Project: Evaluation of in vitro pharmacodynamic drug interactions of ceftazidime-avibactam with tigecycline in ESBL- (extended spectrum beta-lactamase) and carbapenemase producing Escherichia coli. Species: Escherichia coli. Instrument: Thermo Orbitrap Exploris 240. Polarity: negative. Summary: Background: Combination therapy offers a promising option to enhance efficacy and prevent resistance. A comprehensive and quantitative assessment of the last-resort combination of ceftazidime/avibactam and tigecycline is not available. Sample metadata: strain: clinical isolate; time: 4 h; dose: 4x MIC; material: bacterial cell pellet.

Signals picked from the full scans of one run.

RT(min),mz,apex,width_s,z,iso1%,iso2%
0.76,353.2009,7.1e5,5,-,-,-
0.76,240.0594,6.7e5,6,-,-,-
0.76,425.2583,6.5e5,6,-,-,-
0.76,563.5043,4.9e5,4,-,-,-
0.76,70.8167,3.0e5,3,-,-,-
0.76,403.2705,2.8e5,6,-,-,-
0.76,367.3221,2.8e5,6,-,-,-
0.76,523.4733,2.7e5,5,-,-,-
0.76,361.2235,2.7e5,10,-,-,-
0.76,347.2082,2.5e5,6,-,-,-
0.76,337.2366,2.4e5,6,-,-,-
0.76,469.2841,2.3e5,4,-,-,-
0.76,301.2022,1.8e5,8,-,-,-
0.76,399.3124,1.7e5,6,-,-,-
0.77,116.9072,1.9e6,11,-,-,-
0.77,537.4889,1.1e6,6,1,50,-
0.77,509.4577,9.4e5,4,-,-,-
0.77,535.4732,5.8e5,4,-,-,-
0.77,63.8088,5.7e5,5,-,-,-
0.77,686.4202,4.2e5,4,-,-,-
0.77,657.5038,3.3e5,5,-,-,-
0.77,341.3065,3.1e5,7,-,-,-
0.77,296.2676,3.0e5,4,-,-,-
0.77,195.0777,2.8e5,6,-,-,-
0.77,63.3047,2.7e5,4,-,-,-
0.77,329.1970,2.3e5,6,-,-,-
0.77,355.2860,1.9e5,10,-,-,-
0.78,291.2000,2.1e6,6,1,15,-
0.78,511.4734,1.2e6,4,1,29,-
0.78,349.2057,4.8e5,4,-,-,-
0.78,355.3223,4.3e5,6,-,-,-
0.78,317.1971,3.4e5,6,-,-,-
0.78,137.0245,3.2e5,6,-,-,-
0.78,397.2267,3.0e5,9,-,-,-
0.78,359.2079,2.9e5,6,-,-,-
0.78,251.2018,2.8e5,4,-,-,-
0.78,136.8918,2.1e5,4,-,-,-
0.78,315.1453,1.9e5,7,-,-,-
0.79,225.1133,3.6e5,3,-,-,-
0.79,772.5202,3.5e5,3,-,-,-
